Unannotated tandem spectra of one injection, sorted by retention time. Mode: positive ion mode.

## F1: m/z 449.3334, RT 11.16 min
59.064 (100)
149.021 (4)
195.030 (5)
195.042 (5)
196.046 (2)
197.040 (3)
253.090 (5)
255.000 (2)
255.091 (12)
359.215 (4)
367.125 (4)
373.058 (7)
432.259 (5)
432.313 (3)
449.339 (99)

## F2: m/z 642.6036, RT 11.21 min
341.302 (14)
369.351 (28)
607.563 (100)
642.604 (13)

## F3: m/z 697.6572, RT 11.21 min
59.064 (28)
109.104 (2)
147.115 (2)
369.353 (6)
397.381 (39)
398.384 (46)
580.562 (3)
582.541 (10)
624.397 (3)
697.659 (100)

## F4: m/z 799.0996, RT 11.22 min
217.018 (50)
393.037 (4)
411.045 (100)
587.064 (5)
605.072 (32)
799.104 (19)

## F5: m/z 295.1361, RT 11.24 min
116.968 (52)
134.979 (6)
152.990 (2)
195.036 (95)
237.084 (100)
295.140 (4)

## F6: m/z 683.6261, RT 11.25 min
59.063 (29)
176.155 (2)
288.280 (2)
355.071 (5)
359.020 (5)
369.352 (21)
370.344 (6)
370.359 (7)
383.353 (3)
383.373 (13)
384.362 (10)
489.416 (4)
545.398 (3)
666.458 (13)
666.474 (3)
683.627 (100)

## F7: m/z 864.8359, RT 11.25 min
549.488 (2)
563.536 (24)
565.552 (71)
577.516 (17)
579.530 (5)
591.567 (100)
593.581 (5)
605.548 (3)
619.600 (5)
647.632 (3)
847.807 (16)
864.828 (78)

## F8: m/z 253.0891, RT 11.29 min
59.063 (42)
88.938 (3)
114.953 (3)
116.969 (74)
134.978 (6)
152.990 (3)
195.036 (100)
253.090 (13)

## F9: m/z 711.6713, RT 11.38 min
59.063 (44)
59.084 (1)
369.325 (2)
369.371 (4)
370.349 (2)
607.948 (1)
697.627 (2)
711.674 (100)

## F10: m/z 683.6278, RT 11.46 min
59.063 (37)
222.800 (1)
222.906 (2)
227.184 (3)
229.755 (1)
237.083 (2)
341.018 (2)
369.343 (2)
370.354 (8)
384.364 (3)
610.412 (3)
625.361 (3)
666.463 (5)
683.632 (100)

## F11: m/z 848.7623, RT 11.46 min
184.077 (1)
195.032 (1)
263.234 (1)
549.483 (22)
549.556 (1)
550.488 (1)
551.498 (14)
563.477 (1)
563.511 (1)
575.498 (32)
577.514 (15)
589.530 (2)
603.526 (1)
603.548 (1)
744.971 (1)
790.626 (1)
831.736 (1)
848.760 (100)

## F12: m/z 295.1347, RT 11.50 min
116.969 (50)
134.979 (6)
152.989 (2)
195.036 (92)
237.083 (100)
295.136 (4)

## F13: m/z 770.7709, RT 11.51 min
97.104 (3)
111.118 (3)
125.132 (2)
277.215 (2)
279.236 (2)
298.273 (2)
305.244 (2)
447.493 (5)
471.489 (3)
473.505 (12)
475.523 (12)
490.528 (4)
492.550 (2)
499.523 (2)
543.507 (2)
569.600 (2)
597.648 (2)
641.624 (2)
753.743 (76)
770.770 (100)

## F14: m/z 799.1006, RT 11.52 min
217.018 (59)
393.034 (3)
411.045 (100)
587.055 (4)
605.071 (42)
799.099 (20)

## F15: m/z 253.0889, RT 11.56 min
59.064 (44)
88.938 (3)
114.953 (2)
116.969 (68)
134.979 (6)
152.989 (2)
195.036 (100)
253.089 (11)

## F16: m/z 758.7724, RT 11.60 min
97.102 (3)
111.119 (3)
125.000 (2)
125.133 (3)
139.148 (2)
184.074 (75)
279.231 (7)
298.276 (4)
361.377 (2)
371.055 (6)
433.410 (3)
461.508 (49)
478.533 (9)
489.469 (3)
503.479 (3)
517.495 (2)
557.605 (4)
565.072 (2)
629.607 (3)
741.744 (93)
756.171 (2)
758.773 (100)

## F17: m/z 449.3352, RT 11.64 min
59.063 (99)
195.037 (21)
254.093 (7)
255.094 (6)
255.279 (6)
389.024 (6)
389.145 (8)
389.216 (6)
449.337 (100)

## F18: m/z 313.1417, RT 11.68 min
59.064 (7)
62.982 (2)
91.055 (75)
105.029 (6)
119.084 (2)
121.029 (5)
149.022 (100)
187.033 (3)
205.085 (26)
226.988 (6)
239.071 (4)
269.035 (8)
295.091 (3)
295.143 (6)
296.197 (9)
313.145 (30)

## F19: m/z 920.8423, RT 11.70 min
367.328 (3)
369.349 (15)
621.548 (1)
621.606 (4)
623.574 (65)
647.538 (2)
647.575 (13)
647.625 (13)
649.588 (2)
649.613 (2)
675.642 (2)
780.545 (3)
835.656 (2)
835.679 (2)
860.622 (4)
903.804 (2)
920.838 (100)

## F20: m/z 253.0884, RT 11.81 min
59.064 (43)
88.939 (3)
114.953 (3)
116.969 (70)
134.979 (6)
152.990 (3)
195.036 (100)
253.089 (11)

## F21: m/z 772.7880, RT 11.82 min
97.102 (4)
111.118 (3)
125.134 (3)
139.149 (2)
279.231 (5)
298.275 (4)
475.521 (49)
492.548 (8)
517.493 (3)
531.510 (2)
571.614 (5)
643.634 (5)
755.761 (99)
772.786 (100)

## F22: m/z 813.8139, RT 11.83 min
59.064 (23)
125.003 (1)
184.073 (42)
185.077 (3)
217.019 (3)
619.513 (2)
619.538 (2)
628.551 (2)
709.977 (1)
753.489 (1)
813.810 (100)

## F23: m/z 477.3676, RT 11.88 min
59.063 (51)
133.088 (1)
195.036 (22)
217.019 (8)
223.024 (6)
226.987 (3)
237.081 (2)
241.099 (9)
283.117 (2)
283.223 (8)
356.961 (2)
356.997 (2)
365.105 (2)
372.979 (1)
372.987 (3)
417.022 (1)
417.051 (9)
442.321 (5)
460.281 (19)
477.366 (100)

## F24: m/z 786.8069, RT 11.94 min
184.073 (97)
279.229 (4)
489.536 (44)
506.563 (7)
550.624 (4)
585.630 (5)
769.776 (89)
786.802 (100)

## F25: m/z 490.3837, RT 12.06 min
59.063 (3)
83.086 (3)
100.113 (58)
116.968 (6)
133.085 (3)
134.981 (2)
195.036 (37)
196.040 (19)
237.083 (72)
238.085 (77)
253.088 (2)
259.066 (3)
295.136 (12)
296.142 (20)
395.235 (3)
431.111 (4)
432.115 (20)
432.250 (3)
455.325 (13)
473.282 (6)
490.384 (100)

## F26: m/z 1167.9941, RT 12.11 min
429.371 (100)
430.379 (2)
445.365 (38)
503.417 (5)
1167.992 (86)

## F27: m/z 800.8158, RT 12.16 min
97.102 (2)
111.117 (2)
125.133 (2)
139.149 (2)
217.018 (3)
279.231 (4)
298.274 (3)
307.263 (2)
411.043 (3)
412.044 (3)
413.054 (2)
447.415 (2)
475.522 (4)
501.536 (2)
503.552 (38)
520.579 (6)
531.511 (3)
545.528 (3)
599.642 (3)
671.667 (4)
783.789 (83)
800.816 (100)

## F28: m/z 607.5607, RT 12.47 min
195.035 (1)
217.018 (10)
267.269 (1)
301.137 (1)
371.055 (1)
413.264 (21)
495.262 (1)
607.562 (100)

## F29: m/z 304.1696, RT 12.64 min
69.035 (7)
111.118 (3)
113.060 (100)
183.951 (2)
199.169 (4)
262.980 (2)
287.150 (17)

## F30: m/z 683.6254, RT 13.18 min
59.063 (30)
59.092 (1)
237.092 (1)
341.020 (1)
371.055 (1)
445.015 (3)
498.260 (2)
545.289 (2)
545.406 (3)
610.412 (2)
623.314 (3)
623.963 (2)
624.330 (2)
625.359 (4)
625.387 (1)
648.603 (1)
666.415 (3)
666.457 (1)
666.475 (2)
666.521 (1)
673.999 (2)
683.626 (100)

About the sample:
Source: Homo sapiens
Study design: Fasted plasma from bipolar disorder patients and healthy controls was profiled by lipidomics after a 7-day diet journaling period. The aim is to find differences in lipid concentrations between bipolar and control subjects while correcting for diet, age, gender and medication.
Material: fasted plasma
Clinical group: bipolar disorder (type I)
Method: positive mode QTOF
Dataset: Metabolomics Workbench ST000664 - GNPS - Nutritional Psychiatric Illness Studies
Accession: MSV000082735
